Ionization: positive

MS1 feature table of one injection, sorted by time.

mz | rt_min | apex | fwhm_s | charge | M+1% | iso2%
705.774 | 10.36 | 5.6e1 | 6 | 1 | 62 | -
569.191 | 10.36 | 3.1e1 | 4 | - | - | -
151.096 | 10.36 | 1.3e1 | 8 | - | - | -
102.020 | 10.36 | 1.3e1 | 7 | - | - | -
633.247 | 10.37 | 2.2e1 | 6 | - | - | -
184.982 | 10.37 | 1.8e1 | 3 | - | - | -
772.228 | 10.37 | 1.4e1 | 4 | - | - | -
111.522 | 10.37 | 1.4e1 | 4 | - | - | -
729.237 | 10.37 | 1.2e1 | 4 | - | - | -
368.133 | 10.38 | 6.5e1 | 4 | - | - | -
367.627 | 10.38 | 5.0e1 | 7 | - | - | -
516.289 | 10.38 | 2.4e1 | 5 | - | - | -
474.229 | 10.38 | 1.5e1 | 6 | - | - | -
498.277 | 10.38 | 7.3e1 | 4 | - | - | -
1032.440 | 10.38 | 3.5e1 | 13 | - | - | -
1032.457 | 10.39 | 2.8e1 | 7 | - | - | -
159.965 | 10.41 | 1.2e1 | 10 | - | - | -
158.005 | 10.42 | 2.9e1 | 15 | - | - | -
181.122 | 10.42 | 1.5e1 | 3 | - | - | -
113.968 | 10.43 | 4.4e1 | 28 | - | - | -
110.022 | 10.43 | 3.0e1 | 19 | - | - | -
143.962 | 10.43 | 1.7e1 | 8 | - | - | -
158.963 | 10.43 | 7.3e1 | 31 | - | - | -
492.236 | 10.43 | 3.7e1 | 6 | - | - | -
117.963 | 10.43 | 1.3e1 | 4 | - | - | -
540.272 | 10.44 | 2.9e1 | 4 | - | - | -
158.002 | 10.46 | 3.2e1 | 4 | - | - | -
115.967 | 10.46 | 1.7e1 | 11 | - | - | -
521.230 | 10.47 | 5.1e1 | 4 | - | - | -
141.961 | 10.48 | 3.1e1 | 4 | - | - | -
140.998 | 10.48 | 1.5e1 | 4 | - | - | -
143.965 | 10.49 | 2.3e1 | 3 | - | - | -
128.957 | 10.49 | 2.9e1 | 8 | - | - | -
128.954 | 10.50 | 3.1e1 | 20 | - | - | -
540.263 | 10.50 | 2.3e1 | 5 | - | - | -
130.015 | 10.51 | 1.4e1 | 5 | - | - | -
625.759 | 10.52 | 1.4e1 | 4 | - | - | -
660.307 | 10.53 | 2.7e1 | 4 | - | - | -
715.279 | 10.54 | 3.6e1 | 6 | - | - | -
1377.601 | 10.54 | 3.0e1 | 5 | - | - | -
293.200 | 10.54 | 3.0e1 | 4 | - | - | -
707.777 | 10.54 | 2.1e1 | 4 | - | - | -
729.230 | 10.54 | 1.3e1 | 6 | - | - | -
365.634 | 10.54 | 1.3e1 | 4 | - | - | -
1375.606 | 10.54 | 6.8e1 | 4 | - | - | -
368.125 | 10.54 | 5.9e1 | 6 | - | - | -
286.114 | 10.54 | 2.7e1 | 4 | - | - | -
709.358 | 10.54 | 2.4e1 | 3 | - | - | -
703.783 | 10.54 | 2.3e1 | 4 | - | - | -
269.172 | 10.54 | 1.7e1 | 5 | - | - | -
184.978 | 10.54 | 1.5e1 | 7 | - | - | -
677.321 | 10.55 | 5.3e1 | 9 | - | - | -
262.217 | 10.55 | 3.6e1 | 6 | - | - | -
593.203 | 10.55 | 3.3e1 | 5 | - | - | -
1377.571 | 10.55 | 1.9e1 | 4 | - | - | -
1354.615 | 10.55 | 1.7e1 | 4 | - | - | -
366.630 | 10.55 | 1.7e1 | 5 | - | - | -
568.196 | 10.55 | 1.4e1 | 4 | - | - | -
707.274 | 10.56 | 4.3e1 | 5 | - | - | -
309.191 | 10.56 | 2.6e1 | 4 | - | - | -
728.228 | 10.56 | 2.0e1 | 7 | - | - | -
1406.501 | 10.56 | 1.8e1 | 5 | 1 | 109 | -
723.386 | 10.56 | 1.7e1 | 6 | - | - | -
731.742 | 10.56 | 1.5e1 | 4 | - | - | -
715.266 | 10.57 | 3.1e1 | 7 | - | - | -
573.201 | 10.57 | 1.7e1 | 3 | - | - | -
722.372 | 10.58 | 3.2e1 | 2 | - | - | -
186.958 | 10.59 | 3.2e1 | 8 | - | - | -
139.988 | 10.59 | 2.1e1 | 4 | - | - | -
735.237 | 10.60 | 1.7e1 | 3 | - | - | -
627.204 | 10.60 | 1.4e1 | 4 | - | - | -
595.239 | 10.61 | 4.5e1 | 10 | - | - | -
355.265 | 10.62 | 3.8e1 | 4 | - | - | -
633.235 | 10.62 | 3.4e1 | 10 | - | - | -
111.522 | 10.62 | 1.7e1 | 5 | - | - | -
1370.644 | 10.63 | 1.9e1 | 4 | - | - | -
337.255 | 10.63 | 1.7e1 | 4 | - | - | -
111.988 | 10.63 | 1.6e1 | 5 | - | - | -
1406.522 | 10.63 | 1.5e1 | 4 | - | - | -
696.348 | 10.64 | 5.8e1 | 3 | - | - | -
732.255 | 10.64 | 5.5e1 | 4 | - | - | -
702.289 | 10.64 | 5.0e1 | 4 | - | - | -
673.247 | 10.64 | 4.9e1 | 4 | - | - | -
707.281 | 10.64 | 3.5e1 | 5 | - | - | -
1375.592 | 10.64 | 3.4e1 | 4 | - | - | -
358.144 | 10.64 | 1.5e1 | 4 | - | - | -
279.221 | 10.64 | 1.4e1 | 2 | - | - | -
729.216 | 10.64 | 1.4e1 | 5 | - | - | -
1152.545 | 10.65 | 3.4e1 | 5 | - | - | -
154.984 | 10.65 | 1.5e1 | 3 | - | - | -
366.127 | 10.65 | 3.3e1 | 4 | - | - | -
369.127 | 10.65 | 1.6e1 | 5 | - | - | -
368.627 | 10.66 | 1.7e1 | 5 | - | - | -
540.274 | 10.67 | 3.6e1 | 7 | - | - | -
617.216 | 10.68 | 2.9e1 | 5 | - | - | -
182.969 | 10.68 | 1.9e1 | 5 | - | - | -
304.281 | 10.70 | 1.7e1 | 3 | - | - | -
286.611 | 10.70 | 1.4e1 | 5 | - | - | -
130.971 | 10.71 | 3.5e1 | 17 | - | - | -
143.960 | 10.71 | 2.2e1 | 9 | - | - | -
